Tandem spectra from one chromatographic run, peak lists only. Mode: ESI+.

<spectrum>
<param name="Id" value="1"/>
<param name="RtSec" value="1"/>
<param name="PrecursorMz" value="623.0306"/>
<peak_list>
<ion mz="623.029" RelativeIntensity="100"/>
<ion mz="559.013" RelativeIntensity="10"/>
<ion mz="558.021" RelativeIntensity="21"/>
<ion mz="540.003" RelativeIntensity="83"/>
<ion mz="477.989" RelativeIntensity="35"/>
<ion mz="475.991" RelativeIntensity="24"/>
<ion mz="455.990" RelativeIntensity="17"/>
<ion mz="415.974" RelativeIntensity="15"/>
<ion mz="413.975" RelativeIntensity="9"/>
<ion mz="393.966" RelativeIntensity="10"/>
<ion mz="351.961" RelativeIntensity="9"/>
<ion mz="290.928" RelativeIntensity="11"/>
<ion mz="289.944" RelativeIntensity="14"/>
<ion mz="125.992" RelativeIntensity="8"/>
</peak_list>
</spectrum>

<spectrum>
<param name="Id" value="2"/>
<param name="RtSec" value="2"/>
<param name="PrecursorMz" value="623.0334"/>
<peak_list>
<ion mz="623.029" RelativeIntensity="100"/>
<ion mz="558.021" RelativeIntensity="16"/>
<ion mz="541.014" RelativeIntensity="12"/>
<ion mz="540.008" RelativeIntensity="95"/>
<ion mz="477.992" RelativeIntensity="15"/>
<ion mz="476.011" RelativeIntensity="15"/>
<ion mz="457.979" RelativeIntensity="6"/>
<ion mz="455.987" RelativeIntensity="20"/>
<ion mz="415.983" RelativeIntensity="14"/>
<ion mz="413.981" RelativeIntensity="16"/>
<ion mz="411.981" RelativeIntensity="7"/>
<ion mz="393.973" RelativeIntensity="17"/>
<ion mz="267.941" RelativeIntensity="6"/>
<ion mz="248.984" RelativeIntensity="7"/>
</peak_list>
</spectrum>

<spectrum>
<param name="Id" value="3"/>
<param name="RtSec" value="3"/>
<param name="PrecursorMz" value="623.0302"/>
<peak_list>
<ion mz="623.034" RelativeIntensity="100"/>
<ion mz="559.017" RelativeIntensity="9"/>
<ion mz="558.014" RelativeIntensity="26"/>
<ion mz="542.016" RelativeIntensity="12"/>
<ion mz="541.010" RelativeIntensity="14"/>
<ion mz="540.007" RelativeIntensity="78"/>
<ion mz="477.989" RelativeIntensity="29"/>
<ion mz="475.989" RelativeIntensity="16"/>
<ion mz="455.977" RelativeIntensity="11"/>
<ion mz="415.970" RelativeIntensity="14"/>
<ion mz="413.975" RelativeIntensity="12"/>
<ion mz="393.970" RelativeIntensity="15"/>
<ion mz="331.951" RelativeIntensity="17"/>
<ion mz="268.982" RelativeIntensity="10"/>
</peak_list>
</spectrum>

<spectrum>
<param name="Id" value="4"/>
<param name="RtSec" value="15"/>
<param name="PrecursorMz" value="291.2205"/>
<peak_list>
<ion mz="275.184" RelativeIntensity="58"/>
<ion mz="262.171" RelativeIntensity="25"/>
<ion mz="261.166" RelativeIntensity="100"/>
<ion mz="258.175" RelativeIntensity="16"/>
<ion mz="257.168" RelativeIntensity="54"/>
<ion mz="247.180" RelativeIntensity="12"/>
<ion mz="246.170" RelativeIntensity="16"/>
<ion mz="245.165" RelativeIntensity="52"/>
<ion mz="233.164" RelativeIntensity="30"/>
<ion mz="230.175" RelativeIntensity="30"/>
<ion mz="229.167" RelativeIntensity="43"/>
<ion mz="201.164" RelativeIntensity="21"/>
<ion mz="187.147" RelativeIntensity="16"/>
<ion mz="123.098" RelativeIntensity="34"/>
</peak_list>
</spectrum>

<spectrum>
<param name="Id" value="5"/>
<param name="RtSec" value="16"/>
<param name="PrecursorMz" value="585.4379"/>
<peak_list>
<ion mz="585.439" RelativeIntensity="100"/>
<ion mz="583.477" RelativeIntensity="1"/>
<ion mz="583.442" RelativeIntensity="1"/>
<ion mz="568.929" RelativeIntensity="1"/>
<ion mz="568.408" RelativeIntensity="2"/>
<ion mz="567.921" RelativeIntensity="5"/>
<ion mz="535.874" RelativeIntensity="1"/>
<ion mz="481.306" RelativeIntensity="1"/>
<ion mz="354.163" RelativeIntensity="2"/>
<ion mz="288.173" RelativeIntensity="2"/>
<ion mz="127.118" RelativeIntensity="1"/>
<ion mz="114.925" RelativeIntensity="4"/>
<ion mz="112.924" RelativeIntensity="3"/>
<ion mz="96.945" RelativeIntensity="2"/>
</peak_list>
</spectrum>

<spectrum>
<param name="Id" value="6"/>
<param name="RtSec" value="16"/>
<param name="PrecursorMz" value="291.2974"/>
<peak_list>
<ion mz="291.297" RelativeIntensity="23"/>
<ion mz="275.258" RelativeIntensity="81"/>
<ion mz="262.236" RelativeIntensity="23"/>
<ion mz="261.234" RelativeIntensity="100"/>
<ion mz="257.237" RelativeIntensity="93"/>
<ion mz="247.245" RelativeIntensity="21"/>
<ion mz="247.211" RelativeIntensity="26"/>
<ion mz="245.232" RelativeIntensity="76"/>
<ion mz="233.225" RelativeIntensity="54"/>
<ion mz="232.216" RelativeIntensity="21"/>
<ion mz="230.235" RelativeIntensity="56"/>
<ion mz="229.229" RelativeIntensity="52"/>
<ion mz="201.217" RelativeIntensity="32"/>
<ion mz="123.131" RelativeIntensity="94"/>
</peak_list>
</spectrum>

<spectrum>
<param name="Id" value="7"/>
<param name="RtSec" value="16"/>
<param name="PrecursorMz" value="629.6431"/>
<peak_list>
<ion mz="629.643" RelativeIntensity="100"/>
<ion mz="569.613" RelativeIntensity="2"/>
<ion mz="314.160" RelativeIntensity="1"/>
<ion mz="251.085" RelativeIntensity="1"/>
<ion mz="210.158" RelativeIntensity="1"/>
<ion mz="190.086" RelativeIntensity="1"/>
<ion mz="150.082" RelativeIntensity="1"/>
<ion mz="114.952" RelativeIntensity="1"/>
<ion mz="112.953" RelativeIntensity="3"/>
</peak_list>
</spectrum>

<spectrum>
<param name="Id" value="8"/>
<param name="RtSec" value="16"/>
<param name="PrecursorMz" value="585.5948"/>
<peak_list>
<ion mz="585.594" RelativeIntensity="100"/>
<ion mz="568.569" RelativeIntensity="1"/>
<ion mz="568.066" RelativeIntensity="2"/>
<ion mz="529.011" RelativeIntensity="1"/>
<ion mz="354.104" RelativeIntensity="1"/>
<ion mz="270.943" RelativeIntensity="1"/>
<ion mz="207.123" RelativeIntensity="2"/>
<ion mz="202.038" RelativeIntensity="1"/>
<ion mz="200.968" RelativeIntensity="1"/>
<ion mz="151.054" RelativeIntensity="1"/>
<ion mz="114.955" RelativeIntensity="2"/>
<ion mz="112.955" RelativeIntensity="4"/>
<ion mz="96.973" RelativeIntensity="1"/>
</peak_list>
</spectrum>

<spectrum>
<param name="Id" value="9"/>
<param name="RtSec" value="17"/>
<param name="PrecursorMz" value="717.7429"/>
<peak_list>
<ion mz="717.741" RelativeIntensity="100"/>
<ion mz="657.709" RelativeIntensity="1"/>
<ion mz="304.899" RelativeIntensity="1"/>
<ion mz="288.089" RelativeIntensity="1"/>
<ion mz="286.921" RelativeIntensity="1"/>
<ion mz="235.037" RelativeIntensity="1"/>
<ion mz="114.952" RelativeIntensity="2"/>
<ion mz="112.953" RelativeIntensity="4"/>
</peak_list>
</spectrum>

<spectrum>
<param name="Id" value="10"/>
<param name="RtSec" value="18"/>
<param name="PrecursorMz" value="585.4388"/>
<peak_list>
<ion mz="585.438" RelativeIntensity="100"/>
<ion mz="567.917" RelativeIntensity="2"/>
<ion mz="207.104" RelativeIntensity="2"/>
<ion mz="207.065" RelativeIntensity="2"/>
<ion mz="112.924" RelativeIntensity="3"/>
<ion mz="96.946" RelativeIntensity="2"/>
</peak_list>
</spectrum>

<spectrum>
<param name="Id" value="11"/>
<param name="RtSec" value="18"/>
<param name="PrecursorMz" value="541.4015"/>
<peak_list>
<ion mz="541.401" RelativeIntensity="100"/>
<ion mz="220.124" RelativeIntensity="4"/>
<ion mz="214.889" RelativeIntensity="4"/>
<ion mz="180.946" RelativeIntensity="4"/>
<ion mz="176.110" RelativeIntensity="7"/>
<ion mz="120.033" RelativeIntensity="5"/>
<ion mz="112.929" RelativeIntensity="5"/>
<ion mz="98.945" RelativeIntensity="6"/>
</peak_list>
</spectrum>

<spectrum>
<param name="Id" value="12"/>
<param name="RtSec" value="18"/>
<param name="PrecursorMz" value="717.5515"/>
<peak_list>
<ion mz="717.550" RelativeIntensity="100"/>
<ion mz="568.407" RelativeIntensity="4"/>
<ion mz="303.046" RelativeIntensity="4"/>
<ion mz="207.113" RelativeIntensity="5"/>
<ion mz="191.085" RelativeIntensity="4"/>
<ion mz="114.922" RelativeIntensity="5"/>
<ion mz="112.925" RelativeIntensity="14"/>
</peak_list>
</spectrum>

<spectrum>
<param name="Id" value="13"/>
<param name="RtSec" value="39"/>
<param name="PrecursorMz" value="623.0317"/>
<peak_list>
<ion mz="623.030" RelativeIntensity="100"/>
<ion mz="558.015" RelativeIntensity="18"/>
<ion mz="541.009" RelativeIntensity="11"/>
<ion mz="540.007" RelativeIntensity="71"/>
<ion mz="477.988" RelativeIntensity="11"/>
<ion mz="455.989" RelativeIntensity="18"/>
<ion mz="415.973" RelativeIntensity="10"/>
<ion mz="351.960" RelativeIntensity="9"/>
<ion mz="331.950" RelativeIntensity="10"/>
<ion mz="289.941" RelativeIntensity="12"/>
</peak_list>
</spectrum>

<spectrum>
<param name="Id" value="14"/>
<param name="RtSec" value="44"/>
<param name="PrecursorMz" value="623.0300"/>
<peak_list>
<ion mz="623.028" RelativeIntensity="100"/>
<ion mz="559.016" RelativeIntensity="9"/>
<ion mz="558.019" RelativeIntensity="18"/>
<ion mz="540.008" RelativeIntensity="80"/>
<ion mz="478.997" RelativeIntensity="12"/>
<ion mz="477.988" RelativeIntensity="29"/>
<ion mz="475.998" RelativeIntensity="17"/>
<ion mz="456.001" RelativeIntensity="16"/>
<ion mz="415.974" RelativeIntensity="8"/>
<ion mz="393.976" RelativeIntensity="26"/>
<ion mz="331.956" RelativeIntensity="12"/>
<ion mz="291.940" RelativeIntensity="9"/>
<ion mz="289.944" RelativeIntensity="9"/>
</peak_list>
</spectrum>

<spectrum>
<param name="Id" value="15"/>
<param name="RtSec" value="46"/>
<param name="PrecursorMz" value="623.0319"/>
<peak_list>
<ion mz="623.032" RelativeIntensity="100"/>
<ion mz="558.021" RelativeIntensity="26"/>
<ion mz="541.006" RelativeIntensity="7"/>
<ion mz="540.008" RelativeIntensity="87"/>
<ion mz="479.000" RelativeIntensity="11"/>
<ion mz="477.986" RelativeIntensity="31"/>
<ion mz="475.992" RelativeIntensity="17"/>
<ion mz="455.980" RelativeIntensity="26"/>
<ion mz="415.976" RelativeIntensity="9"/>
<ion mz="413.981" RelativeIntensity="12"/>
<ion mz="393.966" RelativeIntensity="8"/>
<ion mz="291.939" RelativeIntensity="8"/>
<ion mz="247.934" RelativeIntensity="6"/>
</peak_list>
</spectrum>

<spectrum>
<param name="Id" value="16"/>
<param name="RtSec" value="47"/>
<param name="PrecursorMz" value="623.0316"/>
<peak_list>
<ion mz="623.035" RelativeIntensity="100"/>
<ion mz="559.020" RelativeIntensity="11"/>
<ion mz="558.014" RelativeIntensity="42"/>
<ion mz="541.004" RelativeIntensity="14"/>
<ion mz="540.009" RelativeIntensity="88"/>
<ion mz="478.991" RelativeIntensity="18"/>
<ion mz="477.988" RelativeIntensity="33"/>
<ion mz="475.994" RelativeIntensity="29"/>
<ion mz="455.987" RelativeIntensity="18"/>
<ion mz="415.969" RelativeIntensity="17"/>
<ion mz="413.977" RelativeIntensity="17"/>
<ion mz="393.970" RelativeIntensity="31"/>
<ion mz="351.957" RelativeIntensity="9"/>
<ion mz="269.937" RelativeIntensity="11"/>
</peak_list>
</spectrum>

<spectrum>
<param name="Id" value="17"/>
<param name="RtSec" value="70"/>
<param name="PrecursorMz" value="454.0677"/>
<peak_list>
<ion mz="356.111" RelativeIntensity="13"/>
<ion mz="341.008" RelativeIntensity="12"/>
<ion mz="340.809" RelativeIntensity="9"/>
<ion mz="304.117" RelativeIntensity="9"/>
<ion mz="270.061" RelativeIntensity="19"/>
<ion mz="257.054" RelativeIntensity="8"/>
<ion mz="256.057" RelativeIntensity="18"/>
<ion mz="255.057" RelativeIntensity="100"/>
<ion mz="211.085" RelativeIntensity="10"/>
<ion mz="194.037" RelativeIntensity="22"/>
<ion mz="172.956" RelativeIntensity="9"/>
<ion mz="149.020" RelativeIntensity="8"/>
<ion mz="126.011" RelativeIntensity="9"/>
<ion mz="125.071" RelativeIntensity="10"/>
</peak_list>
</spectrum>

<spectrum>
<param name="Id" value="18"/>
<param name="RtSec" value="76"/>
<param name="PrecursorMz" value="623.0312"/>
<peak_list>
<ion mz="623.031" RelativeIntensity="100"/>
<ion mz="558.020" RelativeIntensity="24"/>
<ion mz="541.008" RelativeIntensity="8"/>
<ion mz="540.007" RelativeIntensity="89"/>
<ion mz="478.983" RelativeIntensity="7"/>
<ion mz="477.986" RelativeIntensity="41"/>
<ion mz="475.993" RelativeIntensity="19"/>
<ion mz="455.979" RelativeIntensity="10"/>
<ion mz="415.962" RelativeIntensity="10"/>
<ion mz="413.979" RelativeIntensity="11"/>
<ion mz="393.977" RelativeIntensity="9"/>
<ion mz="331.955" RelativeIntensity="11"/>
<ion mz="311.957" RelativeIntensity="7"/>
<ion mz="290.927" RelativeIntensity="11"/>
</peak_list>
</spectrum>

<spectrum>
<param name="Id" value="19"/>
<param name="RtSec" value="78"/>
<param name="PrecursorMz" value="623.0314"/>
<peak_list>
<ion mz="623.029" RelativeIntensity="96"/>
<ion mz="558.024" RelativeIntensity="32"/>
<ion mz="541.008" RelativeIntensity="10"/>
<ion mz="540.009" RelativeIntensity="100"/>
<ion mz="477.988" RelativeIntensity="27"/>
<ion mz="475.991" RelativeIntensity="21"/>
<ion mz="457.998" RelativeIntensity="7"/>
<ion mz="455.994" RelativeIntensity="21"/>
<ion mz="415.971" RelativeIntensity="20"/>
<ion mz="395.962" RelativeIntensity="8"/>
<ion mz="393.971" RelativeIntensity="19"/>
<ion mz="351.961" RelativeIntensity="8"/>
<ion mz="311.946" RelativeIntensity="10"/>
<ion mz="191.956" RelativeIntensity="6"/>
</peak_list>
</spectrum>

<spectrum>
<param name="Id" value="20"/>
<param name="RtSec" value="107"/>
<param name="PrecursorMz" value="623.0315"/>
<peak_list>
<ion mz="623.030" RelativeIntensity="100"/>
<ion mz="558.014" RelativeIntensity="24"/>
<ion mz="541.005" RelativeIntensity="9"/>
<ion mz="540.005" RelativeIntensity="70"/>
<ion mz="477.985" RelativeIntensity="27"/>
<ion mz="475.993" RelativeIntensity="11"/>
<ion mz="456.070" RelativeIntensity="6"/>
<ion mz="455.990" RelativeIntensity="23"/>
<ion mz="413.983" RelativeIntensity="6"/>
<ion mz="393.974" RelativeIntensity="8"/>
<ion mz="391.979" RelativeIntensity="9"/>
<ion mz="331.949" RelativeIntensity="10"/>
<ion mz="287.946" RelativeIntensity="10"/>
<ion mz="185.951" RelativeIntensity="6"/>
</peak_list>
</spectrum>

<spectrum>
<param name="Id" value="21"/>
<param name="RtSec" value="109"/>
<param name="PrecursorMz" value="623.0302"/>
<peak_list>
<ion mz="623.036" RelativeIntensity="100"/>
<ion mz="558.017" RelativeIntensity="40"/>
<ion mz="540.006" RelativeIntensity="80"/>
<ion mz="477.986" RelativeIntensity="36"/>
<ion mz="475.986" RelativeIntensity="16"/>
<ion mz="457.978" RelativeIntensity="6"/>
<ion mz="455.990" RelativeIntensity="18"/>
<ion mz="415.973" RelativeIntensity="18"/>
<ion mz="393.965" RelativeIntensity="10"/>
<ion mz="351.956" RelativeIntensity="15"/>
<ion mz="331.952" RelativeIntensity="12"/>
<ion mz="329.957" RelativeIntensity="6"/>
<ion mz="311.952" RelativeIntensity="6"/>
<ion mz="250.969" RelativeIntensity="6"/>
</peak_list>
</spectrum>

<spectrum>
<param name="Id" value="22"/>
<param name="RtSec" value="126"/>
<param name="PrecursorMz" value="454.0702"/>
<peak_list>
<ion mz="357.099" RelativeIntensity="7"/>
<ion mz="356.107" RelativeIntensity="9"/>
<ion mz="270.063" RelativeIntensity="9"/>
<ion mz="256.910" RelativeIntensity="5"/>
<ion mz="256.064" RelativeIntensity="17"/>
<ion mz="255.053" RelativeIntensity="100"/>
<ion mz="253.055" RelativeIntensity="5"/>
<ion mz="242.961" RelativeIntensity="5"/>
<ion mz="211.073" RelativeIntensity="12"/>
<ion mz="126.029" RelativeIntensity="6"/>
<ion mz="126.009" RelativeIntensity="15"/>
<ion mz="116.024" RelativeIntensity="5"/>
<ion mz="110.071" RelativeIntensity="5"/>
<ion mz="99.055" RelativeIntensity="10"/>
</peak_list>
</spectrum>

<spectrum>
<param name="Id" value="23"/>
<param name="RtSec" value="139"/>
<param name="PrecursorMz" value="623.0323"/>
<peak_list>
<ion mz="623.031" RelativeIntensity="100"/>
<ion mz="559.012" RelativeIntensity="10"/>
<ion mz="558.015" RelativeIntensity="49"/>
<ion mz="541.010" RelativeIntensity="18"/>
<ion mz="540.006" RelativeIntensity="98"/>
<ion mz="477.997" RelativeIntensity="37"/>
<ion mz="475.995" RelativeIntensity="22"/>
<ion mz="455.990" RelativeIntensity="15"/>
<ion mz="415.969" RelativeIntensity="14"/>
<ion mz="413.971" RelativeIntensity="13"/>
<ion mz="393.970" RelativeIntensity="20"/>
<ion mz="333.956" RelativeIntensity="8"/>
<ion mz="331.951" RelativeIntensity="12"/>
<ion mz="289.951" RelativeIntensity="9"/>
</peak_list>
</spectrum>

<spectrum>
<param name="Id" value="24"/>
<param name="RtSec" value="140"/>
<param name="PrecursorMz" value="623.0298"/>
<peak_list>
<ion mz="623.028" RelativeIntensity="96"/>
<ion mz="558.013" RelativeIntensity="30"/>
<ion mz="541.010" RelativeIntensity="16"/>
<ion mz="540.005" RelativeIntensity="100"/>
<ion mz="493.998" RelativeIntensity="8"/>
<ion mz="477.986" RelativeIntensity="35"/>
<ion mz="475.991" RelativeIntensity="12"/>
<ion mz="455.988" RelativeIntensity="23"/>
<ion mz="416.956" RelativeIntensity="9"/>
<ion mz="415.972" RelativeIntensity="19"/>
<ion mz="413.977" RelativeIntensity="14"/>
<ion mz="393.971" RelativeIntensity="20"/>
<ion mz="391.979" RelativeIntensity="9"/>
<ion mz="331.949" RelativeIntensity="8"/>
</peak_list>
</spectrum>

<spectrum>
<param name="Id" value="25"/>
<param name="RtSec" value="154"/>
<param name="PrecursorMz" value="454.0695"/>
<peak_list>
<ion mz="386.702" RelativeIntensity="9"/>
<ion mz="271.063" RelativeIntensity="10"/>
<ion mz="255.052" RelativeIntensity="100"/>
<ion mz="253.034" RelativeIntensity="12"/>
<ion mz="211.066" RelativeIntensity="27"/>
<ion mz="209.077" RelativeIntensity="11"/>
<ion mz="201.126" RelativeIntensity="9"/>
<ion mz="195.078" RelativeIntensity="11"/>
<ion mz="186.134" RelativeIntensity="15"/>
<ion mz="182.034" RelativeIntensity="14"/>
<ion mz="155.091" RelativeIntensity="11"/>
<ion mz="144.021" RelativeIntensity="12"/>
<ion mz="124.095" RelativeIntensity="9"/>
<ion mz="110.070" RelativeIntensity="32"/>
</peak_list>
</spectrum>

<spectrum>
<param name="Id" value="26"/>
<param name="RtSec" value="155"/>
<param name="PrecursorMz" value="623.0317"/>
<peak_list>
<ion mz="623.031" RelativeIntensity="100"/>
<ion mz="558.012" RelativeIntensity="32"/>
<ion mz="557.161" RelativeIntensity="10"/>
<ion mz="540.003" RelativeIntensity="73"/>
<ion mz="477.990" RelativeIntensity="23"/>
<ion mz="476.001" RelativeIntensity="17"/>
<ion mz="455.988" RelativeIntensity="21"/>
<ion mz="413.967" RelativeIntensity="15"/>
<ion mz="331.949" RelativeIntensity="13"/>
<ion mz="244.131" RelativeIntensity="19"/>
<ion mz="243.144" RelativeIntensity="12"/>
<ion mz="184.165" RelativeIntensity="11"/>
<ion mz="157.099" RelativeIntensity="16"/>
<ion mz="84.042" RelativeIntensity="15"/>
</peak_list>
</spectrum>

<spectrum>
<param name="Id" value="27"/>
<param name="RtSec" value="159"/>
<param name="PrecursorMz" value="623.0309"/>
<peak_list>
<ion mz="623.033" RelativeIntensity="100"/>
<ion mz="558.019" RelativeIntensity="47"/>
<ion mz="541.006" RelativeIntensity="16"/>
<ion mz="540.003" RelativeIntensity="86"/>
<ion mz="477.989" RelativeIntensity="40"/>
<ion mz="475.995" RelativeIntensity="13"/>
<ion mz="455.990" RelativeIntensity="17"/>
<ion mz="393.963" RelativeIntensity="13"/>
<ion mz="244.130" RelativeIntensity="86"/>
<ion mz="197.129" RelativeIntensity="14"/>
<ion mz="155.083" RelativeIntensity="47"/>
<ion mz="147.075" RelativeIntensity="20"/>
<ion mz="127.088" RelativeIntensity="17"/>
<ion mz="110.069" RelativeIntensity="16"/>
</peak_list>
</spectrum>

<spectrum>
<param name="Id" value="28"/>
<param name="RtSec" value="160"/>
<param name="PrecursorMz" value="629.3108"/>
<peak_list>
<ion mz="624.353" RelativeIntensity="41"/>
<ion mz="623.348" RelativeIntensity="100"/>
<ion mz="601.629" RelativeIntensity="60"/>
<ion mz="568.937" RelativeIntensity="74"/>
<ion mz="536.921" RelativeIntensity="56"/>
<ion mz="536.600" RelativeIntensity="95"/>
<ion mz="527.507" RelativeIntensity="41"/>
<ion mz="526.297" RelativeIntensity="64"/>
<ion mz="504.919" RelativeIntensity="46"/>
<ion mz="504.250" RelativeIntensity="71"/>
<ion mz="485.230" RelativeIntensity="46"/>
<ion mz="473.740" RelativeIntensity="36"/>
<ion mz="439.251" RelativeIntensity="35"/>
<ion mz="380.221" RelativeIntensity="43"/>
</peak_list>
</spectrum>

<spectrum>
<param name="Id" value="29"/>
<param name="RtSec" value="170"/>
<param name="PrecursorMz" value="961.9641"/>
<peak_list>
<ion mz="961.959" RelativeIntensity="100"/>
<ion mz="959.839" RelativeIntensity="9"/>
<ion mz="959.151" RelativeIntensity="16"/>
<ion mz="934.949" RelativeIntensity="9"/>
<ion mz="930.479" RelativeIntensity="9"/>
<ion mz="874.446" RelativeIntensity="9"/>
<ion mz="860.920" RelativeIntensity="10"/>
<ion mz="836.634" RelativeIntensity="10"/>
<ion mz="668.854" RelativeIntensity="9"/>
<ion mz="654.623" RelativeIntensity="10"/>
<ion mz="618.667" RelativeIntensity="13"/>
<ion mz="511.665" RelativeIntensity="9"/>
<ion mz="292.103" RelativeIntensity="10"/>
<ion mz="274.088" RelativeIntensity="9"/>
</peak_list>
</spectrum>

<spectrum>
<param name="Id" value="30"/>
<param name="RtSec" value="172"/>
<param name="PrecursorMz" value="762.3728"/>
<peak_list>
<ion mz="762.369" RelativeIntensity="100"/>
<ion mz="759.416" RelativeIntensity="13"/>
<ion mz="758.986" RelativeIntensity="11"/>
<ion mz="754.658" RelativeIntensity="9"/>
<ion mz="739.367" RelativeIntensity="9"/>
<ion mz="689.320" RelativeIntensity="10"/>
<ion mz="677.599" RelativeIntensity="10"/>
<ion mz="675.324" RelativeIntensity="13"/>
<ion mz="648.314" RelativeIntensity="12"/>
<ion mz="581.247" RelativeIntensity="11"/>
<ion mz="354.181" RelativeIntensity="19"/>
<ion mz="244.124" RelativeIntensity="20"/>
<ion mz="212.141" RelativeIntensity="9"/>
<ion mz="196.055" RelativeIntensity="9"/>
</peak_list>
</spectrum>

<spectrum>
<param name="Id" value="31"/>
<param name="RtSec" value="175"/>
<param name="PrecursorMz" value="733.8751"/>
<peak_list>
<ion mz="729.434" RelativeIntensity="12"/>
<ion mz="726.426" RelativeIntensity="13"/>
<ion mz="670.347" RelativeIntensity="13"/>
<ion mz="621.803" RelativeIntensity="14"/>
<ion mz="536.286" RelativeIntensity="17"/>
<ion mz="515.775" RelativeIntensity="17"/>
<ion mz="455.237" RelativeIntensity="12"/>
<ion mz="396.220" RelativeIntensity="12"/>
<ion mz="252.131" RelativeIntensity="15"/>
<ion mz="244.129" RelativeIntensity="100"/>
<ion mz="227.115" RelativeIntensity="16"/>
<ion mz="226.119" RelativeIntensity="19"/>
<ion mz="169.078" RelativeIntensity="13"/>
<ion mz="155.082" RelativeIntensity="16"/>
</peak_list>
</spectrum>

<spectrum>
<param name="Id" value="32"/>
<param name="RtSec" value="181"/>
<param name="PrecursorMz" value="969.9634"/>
<peak_list>
<ion mz="969.966" RelativeIntensity="100"/>
<ion mz="967.906" RelativeIntensity="11"/>
<ion mz="929.598" RelativeIntensity="9"/>
<ion mz="914.406" RelativeIntensity="10"/>
<ion mz="908.924" RelativeIntensity="10"/>
<ion mz="900.309" RelativeIntensity="9"/>
<ion mz="899.181" RelativeIntensity="10"/>
<ion mz="892.901" RelativeIntensity="10"/>
<ion mz="886.419" RelativeIntensity="10"/>
<ion mz="868.922" RelativeIntensity="10"/>
<ion mz="824.343" RelativeIntensity="15"/>
<ion mz="792.396" RelativeIntensity="9"/>
<ion mz="671.512" RelativeIntensity="11"/>
<ion mz="524.797" RelativeIntensity="9"/>
</peak_list>
</spectrum>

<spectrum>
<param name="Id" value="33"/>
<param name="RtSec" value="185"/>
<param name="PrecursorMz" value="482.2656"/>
<peak_list>
<ion mz="482.266" RelativeIntensity="100"/>
<ion mz="325.179" RelativeIntensity="17"/>
<ion mz="295.164" RelativeIntensity="11"/>
<ion mz="243.126" RelativeIntensity="12"/>
<ion mz="231.097" RelativeIntensity="28"/>
<ion mz="226.151" RelativeIntensity="13"/>
<ion mz="211.143" RelativeIntensity="17"/>
<ion mz="204.104" RelativeIntensity="11"/>
<ion mz="203.106" RelativeIntensity="20"/>
<ion mz="200.145" RelativeIntensity="11"/>
<ion mz="199.183" RelativeIntensity="15"/>
<ion mz="187.143" RelativeIntensity="11"/>
<ion mz="136.077" RelativeIntensity="12"/>
<ion mz="110.070" RelativeIntensity="11"/>
</peak_list>
</spectrum>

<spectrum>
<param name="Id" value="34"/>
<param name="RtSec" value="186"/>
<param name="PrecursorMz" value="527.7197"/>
<peak_list>
<ion mz="525.281" RelativeIntensity="100"/>
<ion mz="415.243" RelativeIntensity="10"/>
<ion mz="408.168" RelativeIntensity="12"/>
<ion mz="372.148" RelativeIntensity="9"/>
<ion mz="277.119" RelativeIntensity="27"/>
<ion mz="263.136" RelativeIntensity="17"/>
<ion mz="231.110" RelativeIntensity="24"/>
<ion mz="217.082" RelativeIntensity="19"/>
<ion mz="203.063" RelativeIntensity="16"/>
<ion mz="201.123" RelativeIntensity="20"/>
<ion mz="157.135" RelativeIntensity="14"/>
<ion mz="121.083" RelativeIntensity="10"/>
<ion mz="120.080" RelativeIntensity="18"/>
<ion mz="102.052" RelativeIntensity="11"/>
</peak_list>
</spectrum>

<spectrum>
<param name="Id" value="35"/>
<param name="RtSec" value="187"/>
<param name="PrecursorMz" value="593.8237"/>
<peak_list>
<ion mz="593.825" RelativeIntensity="100"/>
<ion mz="584.813" RelativeIntensity="22"/>
<ion mz="540.351" RelativeIntensity="19"/>
<ion mz="535.783" RelativeIntensity="32"/>
<ion mz="535.289" RelativeIntensity="27"/>
<ion mz="521.287" RelativeIntensity="30"/>
<ion mz="483.330" RelativeIntensity="31"/>
<ion mz="471.260" RelativeIntensity="18"/>
<ion mz="470.760" RelativeIntensity="30"/>
<ion mz="462.249" RelativeIntensity="29"/>
<ion mz="406.735" RelativeIntensity="21"/>
<ion mz="247.136" RelativeIntensity="23"/>
<ion mz="229.118" RelativeIntensity="100"/>
<ion mz="129.101" RelativeIntensity="20"/>
</peak_list>
</spectrum>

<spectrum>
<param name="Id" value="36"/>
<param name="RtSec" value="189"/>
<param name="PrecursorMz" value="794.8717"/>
<peak_list>
<ion mz="794.874" RelativeIntensity="100"/>
<ion mz="793.349" RelativeIntensity="18"/>
<ion mz="792.344" RelativeIntensity="28"/>
<ion mz="790.802" RelativeIntensity="21"/>
<ion mz="773.372" RelativeIntensity="32"/>
<ion mz="663.813" RelativeIntensity="25"/>
<ion mz="555.152" RelativeIntensity="18"/>
<ion mz="530.569" RelativeIntensity="18"/>
<ion mz="436.190" RelativeIntensity="20"/>
<ion mz="274.098" RelativeIntensity="21"/>
<ion mz="263.142" RelativeIntensity="20"/>
<ion mz="204.087" RelativeIntensity="18"/>
<ion mz="168.064" RelativeIntensity="19"/>
<ion mz="119.091" RelativeIntensity="20"/>
</peak_list>
</spectrum>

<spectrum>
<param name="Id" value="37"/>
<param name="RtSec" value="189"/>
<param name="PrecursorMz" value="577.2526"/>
<peak_list>
<ion mz="435.252" RelativeIntensity="19"/>
<ion mz="432.133" RelativeIntensity="27"/>
<ion mz="430.687" RelativeIntensity="26"/>
<ion mz="277.117" RelativeIntensity="28"/>
<ion mz="276.130" RelativeIntensity="53"/>
<ion mz="217.077" RelativeIntensity="23"/>
<ion mz="213.160" RelativeIntensity="55"/>
<ion mz="203.068" RelativeIntensity="24"/>
<ion mz="201.119" RelativeIntensity="32"/>
<ion mz="185.165" RelativeIntensity="100"/>
<ion mz="166.086" RelativeIntensity="82"/>
<ion mz="129.065" RelativeIntensity="25"/>
<ion mz="120.082" RelativeIntensity="43"/>
<ion mz="86.096" RelativeIntensity="20"/>
</peak_list>
</spectrum>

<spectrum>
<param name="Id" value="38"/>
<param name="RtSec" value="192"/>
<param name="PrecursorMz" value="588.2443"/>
<peak_list>
<ion mz="588.244" RelativeIntensity="32"/>
<ion mz="541.260" RelativeIntensity="16"/>
<ion mz="344.141" RelativeIntensity="15"/>
<ion mz="300.192" RelativeIntensity="20"/>
<ion mz="277.122" RelativeIntensity="16"/>
<ion mz="276.139" RelativeIntensity="20"/>
<ion mz="243.109" RelativeIntensity="14"/>
<ion mz="240.142" RelativeIntensity="15"/>
<ion mz="213.161" RelativeIntensity="31"/>
<ion mz="201.121" RelativeIntensity="16"/>
<ion mz="186.162" RelativeIntensity="16"/>
<ion mz="185.164" RelativeIntensity="100"/>
<ion mz="166.087" RelativeIntensity="16"/>
<ion mz="129.101" RelativeIntensity="37"/>
</peak_list>
</spectrum>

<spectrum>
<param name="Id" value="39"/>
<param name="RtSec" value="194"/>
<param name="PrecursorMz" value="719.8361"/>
<peak_list>
<ion mz="719.831" RelativeIntensity="100"/>
<ion mz="717.626" RelativeIntensity="29"/>
<ion mz="717.369" RelativeIntensity="34"/>
<ion mz="717.321" RelativeIntensity="30"/>
<ion mz="716.374" RelativeIntensity="32"/>
<ion mz="661.297" RelativeIntensity="35"/>
<ion mz="653.321" RelativeIntensity="36"/>
<ion mz="652.793" RelativeIntensity="41"/>
<ion mz="652.287" RelativeIntensity="31"/>
<ion mz="638.786" RelativeIntensity="32"/>
<ion mz="596.247" RelativeIntensity="29"/>
<ion mz="500.305" RelativeIntensity="28"/>
<ion mz="415.252" RelativeIntensity="40"/>
<ion mz="231.170" RelativeIntensity="44"/>
</peak_list>
</spectrum>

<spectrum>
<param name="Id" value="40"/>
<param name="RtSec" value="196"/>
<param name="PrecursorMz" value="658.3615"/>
<peak_list>
<ion mz="658.366" RelativeIntensity="100"/>
<ion mz="656.338" RelativeIntensity="23"/>
<ion mz="655.358" RelativeIntensity="23"/>
<ion mz="650.477" RelativeIntensity="21"/>
<ion mz="527.191" RelativeIntensity="20"/>
<ion mz="483.780" RelativeIntensity="29"/>
<ion mz="455.210" RelativeIntensity="23"/>
<ion mz="435.761" RelativeIntensity="28"/>
<ion mz="435.257" RelativeIntensity="37"/>
<ion mz="386.724" RelativeIntensity="24"/>
<ion mz="373.193" RelativeIntensity="24"/>
<ion mz="279.133" RelativeIntensity="77"/>
<ion mz="229.152" RelativeIntensity="24"/>
<ion mz="159.078" RelativeIntensity="27"/>
</peak_list>
</spectrum>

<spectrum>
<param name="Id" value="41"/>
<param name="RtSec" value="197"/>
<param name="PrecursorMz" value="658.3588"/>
<peak_list>
<ion mz="658.364" RelativeIntensity="100"/>
<ion mz="656.343" RelativeIntensity="13"/>
<ion mz="655.347" RelativeIntensity="15"/>
<ion mz="575.242" RelativeIntensity="16"/>
<ion mz="544.276" RelativeIntensity="15"/>
<ion mz="531.032" RelativeIntensity="12"/>
<ion mz="519.294" RelativeIntensity="12"/>
<ion mz="386.727" RelativeIntensity="26"/>
<ion mz="280.146" RelativeIntensity="21"/>
<ion mz="279.133" RelativeIntensity="83"/>
<ion mz="249.115" RelativeIntensity="13"/>
<ion mz="233.126" RelativeIntensity="12"/>
<ion mz="229.157" RelativeIntensity="13"/>
<ion mz="129.103" RelativeIntensity="13"/>
</peak_list>
</spectrum>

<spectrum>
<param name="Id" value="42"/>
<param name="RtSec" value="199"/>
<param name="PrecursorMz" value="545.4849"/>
<peak_list>
<ion mz="406.202" RelativeIntensity="38"/>
<ion mz="396.871" RelativeIntensity="31"/>
<ion mz="367.194" RelativeIntensity="29"/>
<ion mz="229.117" RelativeIntensity="33"/>
<ion mz="201.122" RelativeIntensity="99"/>
<ion mz="188.068" RelativeIntensity="100"/>
<ion mz="173.093" RelativeIntensity="23"/>
<ion mz="136.073" RelativeIntensity="23"/>
<ion mz="133.086" RelativeIntensity="72"/>
<ion mz="132.102" RelativeIntensity="42"/>
<ion mz="129.104" RelativeIntensity="24"/>
<ion mz="120.080" RelativeIntensity="31"/>
<ion mz="116.069" RelativeIntensity="29"/>
<ion mz="102.055" RelativeIntensity="25"/>
</peak_list>
</spectrum>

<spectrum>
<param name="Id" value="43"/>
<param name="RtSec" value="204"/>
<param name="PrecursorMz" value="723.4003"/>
<peak_list>
<ion mz="723.407" RelativeIntensity="100"/>
<ion mz="717.725" RelativeIntensity="17"/>
<ion mz="717.389" RelativeIntensity="22"/>
<ion mz="717.061" RelativeIntensity="22"/>
<ion mz="703.022" RelativeIntensity="13"/>
<ion mz="686.210" RelativeIntensity="14"/>
<ion mz="648.011" RelativeIntensity="25"/>
<ion mz="647.688" RelativeIntensity="15"/>
<ion mz="528.302" RelativeIntensity="15"/>
<ion mz="328.222" RelativeIntensity="15"/>
<ion mz="230.156" RelativeIntensity="14"/>
<ion mz="227.175" RelativeIntensity="80"/>
<ion mz="203.100" RelativeIntensity="13"/>
<ion mz="199.182" RelativeIntensity="53"/>
</peak_list>
</spectrum>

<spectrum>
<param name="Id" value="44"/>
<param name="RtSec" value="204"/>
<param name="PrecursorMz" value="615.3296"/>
<peak_list>
<ion mz="613.338" RelativeIntensity="100"/>
<ion mz="234.107" RelativeIntensity="14"/>
<ion mz="173.128" RelativeIntensity="5"/>
<ion mz="159.091" RelativeIntensity="4"/>
<ion mz="147.075" RelativeIntensity="7"/>
</peak_list>
</spectrum>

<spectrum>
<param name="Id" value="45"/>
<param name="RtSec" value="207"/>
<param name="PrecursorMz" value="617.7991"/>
<peak_list>
<ion mz="617.804" RelativeIntensity="71"/>
<ion mz="615.346" RelativeIntensity="86"/>
<ion mz="614.345" RelativeIntensity="100"/>
<ion mz="480.267" RelativeIntensity="24"/>
<ion mz="459.212" RelativeIntensity="33"/>
<ion mz="417.243" RelativeIntensity="24"/>
<ion mz="415.242" RelativeIntensity="28"/>
<ion mz="410.683" RelativeIntensity="30"/>
<ion mz="389.200" RelativeIntensity="30"/>
<ion mz="388.700" RelativeIntensity="56"/>
<ion mz="211.144" RelativeIntensity="25"/>
<ion mz="187.104" RelativeIntensity="24"/>
<ion mz="183.151" RelativeIntensity="23"/>
<ion mz="136.076" RelativeIntensity="26"/>
</peak_list>
</spectrum>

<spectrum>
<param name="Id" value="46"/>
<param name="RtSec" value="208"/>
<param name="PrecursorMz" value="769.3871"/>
<peak_list>
<ion mz="769.383" RelativeIntensity="100"/>
<ion mz="766.394" RelativeIntensity="13"/>
<ion mz="754.324" RelativeIntensity="11"/>
<ion mz="739.133" RelativeIntensity="9"/>
<ion mz="710.712" RelativeIntensity="9"/>
<ion mz="663.810" RelativeIntensity="17"/>
<ion mz="629.345" RelativeIntensity="18"/>
<ion mz="628.342" RelativeIntensity="22"/>
<ion mz="596.399" RelativeIntensity="10"/>
<ion mz="571.276" RelativeIntensity="13"/>
<ion mz="361.187" RelativeIntensity="19"/>
<ion mz="274.090" RelativeIntensity="10"/>
<ion mz="213.156" RelativeIntensity="21"/>
<ion mz="185.164" RelativeIntensity="10"/>
</peak_list>
</spectrum>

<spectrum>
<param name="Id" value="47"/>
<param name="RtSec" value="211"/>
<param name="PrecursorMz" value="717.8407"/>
<peak_list>
<ion mz="717.838" RelativeIntensity="70"/>
<ion mz="715.880" RelativeIntensity="27"/>
<ion mz="714.885" RelativeIntensity="16"/>
<ion mz="583.238" RelativeIntensity="14"/>
<ion mz="554.284" RelativeIntensity="20"/>
<ion mz="553.775" RelativeIntensity="36"/>
<ion mz="329.147" RelativeIntensity="28"/>
<ion mz="301.152" RelativeIntensity="24"/>
<ion mz="259.108" RelativeIntensity="15"/>
<ion mz="258.109" RelativeIntensity="100"/>
<ion mz="230.121" RelativeIntensity="25"/>
<ion mz="215.139" RelativeIntensity="17"/>
<ion mz="166.083" RelativeIntensity="19"/>
<ion mz="136.073" RelativeIntensity="16"/>
</peak_list>
</spectrum>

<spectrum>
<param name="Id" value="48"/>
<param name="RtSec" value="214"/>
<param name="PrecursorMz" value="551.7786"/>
<peak_list>
<ion mz="540.273" RelativeIntensity="20"/>
<ion mz="473.233" RelativeIntensity="21"/>
<ion mz="468.248" RelativeIntensity="21"/>
<ion mz="342.130" RelativeIntensity="15"/>
<ion mz="325.148" RelativeIntensity="20"/>
<ion mz="261.152" RelativeIntensity="30"/>
<ion mz="258.109" RelativeIntensity="43"/>
<ion mz="229.117" RelativeIntensity="26"/>
<ion mz="213.089" RelativeIntensity="23"/>
<ion mz="201.124" RelativeIntensity="16"/>
<ion mz="187.071" RelativeIntensity="100"/>
<ion mz="185.090" RelativeIntensity="20"/>
<ion mz="159.075" RelativeIntensity="57"/>
<ion mz="129.101" RelativeIntensity="51"/>
</peak_list>
</spectrum>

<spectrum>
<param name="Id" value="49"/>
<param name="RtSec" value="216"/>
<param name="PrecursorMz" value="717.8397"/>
<peak_list>
<ion mz="717.839" RelativeIntensity="72"/>
<ion mz="708.831" RelativeIntensity="9"/>
<ion mz="589.292" RelativeIntensity="13"/>
<ion mz="554.269" RelativeIntensity="24"/>
<ion mz="553.770" RelativeIntensity="33"/>
<ion mz="538.256" RelativeIntensity="9"/>
<ion mz="425.161" RelativeIntensity="12"/>
<ion mz="329.144" RelativeIntensity="100"/>
<ion mz="310.139" RelativeIntensity="11"/>
<ion mz="301.152" RelativeIntensity="17"/>
<ion mz="284.125" RelativeIntensity="9"/>
<ion mz="258.107" RelativeIntensity="90"/>
<ion mz="230.120" RelativeIntensity="13"/>
<ion mz="187.073" RelativeIntensity="13"/>
</peak_list>
</spectrum>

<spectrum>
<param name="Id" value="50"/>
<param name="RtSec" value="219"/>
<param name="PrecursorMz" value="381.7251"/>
<peak_list>
<ion mz="366.133" RelativeIntensity="59"/>
<ion mz="344.358" RelativeIntensity="76"/>
<ion mz="294.148" RelativeIntensity="73"/>
<ion mz="277.102" RelativeIntensity="51"/>
<ion mz="271.129" RelativeIntensity="51"/>
<ion mz="262.121" RelativeIntensity="65"/>
<ion mz="211.143" RelativeIntensity="66"/>
<ion mz="188.070" RelativeIntensity="54"/>
<ion mz="187.103" RelativeIntensity="73"/>
<ion mz="183.112" RelativeIntensity="68"/>
<ion mz="175.095" RelativeIntensity="100"/>
<ion mz="136.075" RelativeIntensity="54"/>
<ion mz="129.103" RelativeIntensity="62"/>
<ion mz="120.078" RelativeIntensity="51"/>
</peak_list>
</spectrum>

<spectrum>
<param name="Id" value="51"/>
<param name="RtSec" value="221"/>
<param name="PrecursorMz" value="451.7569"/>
<peak_list>
<ion mz="450.239" RelativeIntensity="10"/>
<ion mz="449.237" RelativeIntensity="11"/>
<ion mz="440.980" RelativeIntensity="11"/>
<ion mz="416.190" RelativeIntensity="9"/>
<ion mz="401.235" RelativeIntensity="22"/>
<ion mz="356.215" RelativeIntensity="12"/>
<ion mz="320.021" RelativeIntensity="9"/>
<ion mz="237.134" RelativeIntensity="12"/>
<ion mz="201.123" RelativeIntensity="9"/>
<ion mz="174.131" RelativeIntensity="22"/>
<ion mz="173.128" RelativeIntensity="100"/>
<ion mz="136.076" RelativeIntensity="13"/>
<ion mz="120.083" RelativeIntensity="13"/>
<ion mz="110.069" RelativeIntensity="12"/>
</peak_list>
</spectrum>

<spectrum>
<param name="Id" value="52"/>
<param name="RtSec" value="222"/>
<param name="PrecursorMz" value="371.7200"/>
<peak_list>
<ion mz="312.153" RelativeIntensity="31"/>
<ion mz="310.213" RelativeIntensity="28"/>
<ion mz="282.215" RelativeIntensity="7"/>
<ion mz="219.130" RelativeIntensity="7"/>
<ion mz="215.103" RelativeIntensity="14"/>
<ion mz="213.160" RelativeIntensity="8"/>
<ion mz="212.147" RelativeIntensity="11"/>
<ion mz="211.144" RelativeIntensity="100"/>
<ion mz="188.112" RelativeIntensity="8"/>
<ion mz="187.107" RelativeIntensity="74"/>
<ion mz="185.163" RelativeIntensity="12"/>
<ion mz="184.153" RelativeIntensity="9"/>
<ion mz="183.149" RelativeIntensity="73"/>
<ion mz="142.087" RelativeIntensity="26"/>
</peak_list>
</spectrum>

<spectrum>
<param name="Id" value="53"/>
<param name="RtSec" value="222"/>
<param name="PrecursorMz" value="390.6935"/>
<peak_list>
<ion mz="390.691" RelativeIntensity="69"/>
<ion mz="384.190" RelativeIntensity="17"/>
<ion mz="383.197" RelativeIntensity="18"/>
<ion mz="381.685" RelativeIntensity="17"/>
<ion mz="347.684" RelativeIntensity="21"/>
<ion mz="347.173" RelativeIntensity="18"/>
<ion mz="333.181" RelativeIntensity="60"/>
<ion mz="324.674" RelativeIntensity="31"/>
<ion mz="324.176" RelativeIntensity="100"/>
<ion mz="302.178" RelativeIntensity="21"/>
<ion mz="281.141" RelativeIntensity="18"/>
<ion mz="219.123" RelativeIntensity="19"/>
<ion mz="133.088" RelativeIntensity="27"/>
<ion mz="86.097" RelativeIntensity="25"/>
</peak_list>
</spectrum>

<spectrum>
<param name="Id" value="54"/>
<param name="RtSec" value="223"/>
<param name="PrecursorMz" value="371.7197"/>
<peak_list>
<ion mz="313.150" RelativeIntensity="8"/>
<ion mz="312.156" RelativeIntensity="23"/>
<ion mz="311.212" RelativeIntensity="14"/>
<ion mz="310.209" RelativeIntensity="39"/>
<ion mz="284.154" RelativeIntensity="8"/>
<ion mz="215.100" RelativeIntensity="28"/>
<ion mz="213.159" RelativeIntensity="8"/>
<ion mz="212.146" RelativeIntensity="23"/>
<ion mz="211.144" RelativeIntensity="100"/>
<ion mz="188.113" RelativeIntensity="9"/>
<ion mz="187.106" RelativeIntensity="72"/>
<ion mz="184.155" RelativeIntensity="13"/>
<ion mz="183.149" RelativeIntensity="100"/>
<ion mz="142.085" RelativeIntensity="20"/>
</peak_list>
</spectrum>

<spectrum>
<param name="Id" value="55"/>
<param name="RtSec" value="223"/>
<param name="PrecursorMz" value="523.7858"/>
<peak_list>
<ion mz="517.278" RelativeIntensity="38"/>
<ion mz="438.238" RelativeIntensity="56"/>
<ion mz="420.221" RelativeIntensity="23"/>
<ion mz="323.178" RelativeIntensity="28"/>
<ion mz="276.045" RelativeIntensity="20"/>
<ion mz="254.056" RelativeIntensity="22"/>
<ion mz="226.117" RelativeIntensity="23"/>
<ion mz="195.113" RelativeIntensity="32"/>
<ion mz="171.113" RelativeIntensity="46"/>
<ion mz="143.119" RelativeIntensity="55"/>
<ion mz="136.077" RelativeIntensity="24"/>
<ion mz="129.100" RelativeIntensity="30"/>
<ion mz="120.080" RelativeIntensity="100"/>
<ion mz="116.070" RelativeIntensity="98"/>
</peak_list>
</spectrum>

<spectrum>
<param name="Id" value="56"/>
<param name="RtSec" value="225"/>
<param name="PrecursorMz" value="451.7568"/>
<peak_list>
<ion mz="402.234" RelativeIntensity="6"/>
<ion mz="401.228" RelativeIntensity="15"/>
<ion mz="384.201" RelativeIntensity="8"/>
<ion mz="373.235" RelativeIntensity="6"/>
<ion mz="351.699" RelativeIntensity="6"/>
<ion mz="254.160" RelativeIntensity="19"/>
<ion mz="237.134" RelativeIntensity="9"/>
<ion mz="201.124" RelativeIntensity="10"/>
<ion mz="195.111" RelativeIntensity="6"/>
<ion mz="185.097" RelativeIntensity="7"/>
<ion mz="174.130" RelativeIntensity="14"/>
<ion mz="173.128" RelativeIntensity="100"/>
<ion mz="118.086" RelativeIntensity="8"/>
<ion mz="86.097" RelativeIntensity="9"/>
</peak_list>
</spectrum>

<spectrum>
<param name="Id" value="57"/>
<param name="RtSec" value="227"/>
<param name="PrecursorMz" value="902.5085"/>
<peak_list>
<ion mz="902.507" RelativeIntensity="100"/>
<ion mz="899.881" RelativeIntensity="5"/>
<ion mz="898.892" RelativeIntensity="4"/>
<ion mz="848.391" RelativeIntensity="4"/>
<ion mz="796.398" RelativeIntensity="5"/>
<ion mz="737.785" RelativeIntensity="4"/>
<ion mz="628.978" RelativeIntensity="4"/>
<ion mz="503.205" RelativeIntensity="4"/>
<ion mz="441.207" RelativeIntensity="4"/>
<ion mz="384.205" RelativeIntensity="5"/>
<ion mz="355.230" RelativeIntensity="4"/>
<ion mz="223.146" RelativeIntensity="4"/>
<ion mz="205.085" RelativeIntensity="4"/>
<ion mz="115.092" RelativeIntensity="5"/>
</peak_list>
</spectrum>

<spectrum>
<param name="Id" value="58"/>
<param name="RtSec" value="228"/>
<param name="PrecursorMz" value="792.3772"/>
<peak_list>
<ion mz="792.376" RelativeIntensity="29"/>
<ion mz="790.719" RelativeIntensity="10"/>
<ion mz="790.415" RelativeIntensity="11"/>
<ion mz="753.386" RelativeIntensity="8"/>
<ion mz="718.650" RelativeIntensity="9"/>
<ion mz="699.518" RelativeIntensity="11"/>
<ion mz="589.335" RelativeIntensity="13"/>
<ion mz="572.228" RelativeIntensity="12"/>
<ion mz="559.239" RelativeIntensity="9"/>
<ion mz="501.185" RelativeIntensity="11"/>
<ion mz="398.254" RelativeIntensity="9"/>
<ion mz="274.092" RelativeIntensity="9"/>
<ion mz="230.157" RelativeIntensity="11"/>
<ion mz="229.154" RelativeIntensity="100"/>
</peak_list>
</spectrum>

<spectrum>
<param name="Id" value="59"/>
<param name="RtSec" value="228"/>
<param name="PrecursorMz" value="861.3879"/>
<peak_list>
<ion mz="861.382" RelativeIntensity="100"/>
<ion mz="859.464" RelativeIntensity="8"/>
<ion mz="858.829" RelativeIntensity="9"/>
<ion mz="858.432" RelativeIntensity="8"/>
<ion mz="857.922" RelativeIntensity="12"/>
<ion mz="738.891" RelativeIntensity="8"/>
<ion mz="663.683" RelativeIntensity="9"/>
<ion mz="567.448" RelativeIntensity="8"/>
<ion mz="512.242" RelativeIntensity="7"/>
<ion mz="331.676" RelativeIntensity="7"/>
<ion mz="275.110" RelativeIntensity="9"/>
<ion mz="256.087" RelativeIntensity="9"/>
<ion mz="203.106" RelativeIntensity="8"/>
<ion mz="116.093" RelativeIntensity="7"/>
</peak_list>
</spectrum>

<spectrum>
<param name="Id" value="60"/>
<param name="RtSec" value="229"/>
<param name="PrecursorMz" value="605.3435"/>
<peak_list>
<ion mz="605.343" RelativeIntensity="100"/>
<ion mz="602.808" RelativeIntensity="26"/>
<ion mz="599.331" RelativeIntensity="13"/>
<ion mz="575.339" RelativeIntensity="14"/>
<ion mz="560.320" RelativeIntensity="14"/>
<ion mz="548.278" RelativeIntensity="12"/>
<ion mz="537.645" RelativeIntensity="12"/>
<ion mz="531.969" RelativeIntensity="13"/>
<ion mz="515.218" RelativeIntensity="15"/>
<ion mz="386.177" RelativeIntensity="22"/>
<ion mz="226.119" RelativeIntensity="12"/>
<ion mz="199.181" RelativeIntensity="25"/>
<ion mz="136.074" RelativeIntensity="21"/>
<ion mz="129.103" RelativeIntensity="12"/>
</peak_list>
</spectrum>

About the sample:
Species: Homo sapiens
Instrument: maXis
Study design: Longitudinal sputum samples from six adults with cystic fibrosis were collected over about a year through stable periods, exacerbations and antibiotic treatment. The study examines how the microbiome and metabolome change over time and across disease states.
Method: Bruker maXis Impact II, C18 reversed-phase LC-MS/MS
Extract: ethyl acetate and methanol
Clinical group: cystic fibrosis
Material: sputum
Title: Longitudinal CF Sputum Samples
MassIVE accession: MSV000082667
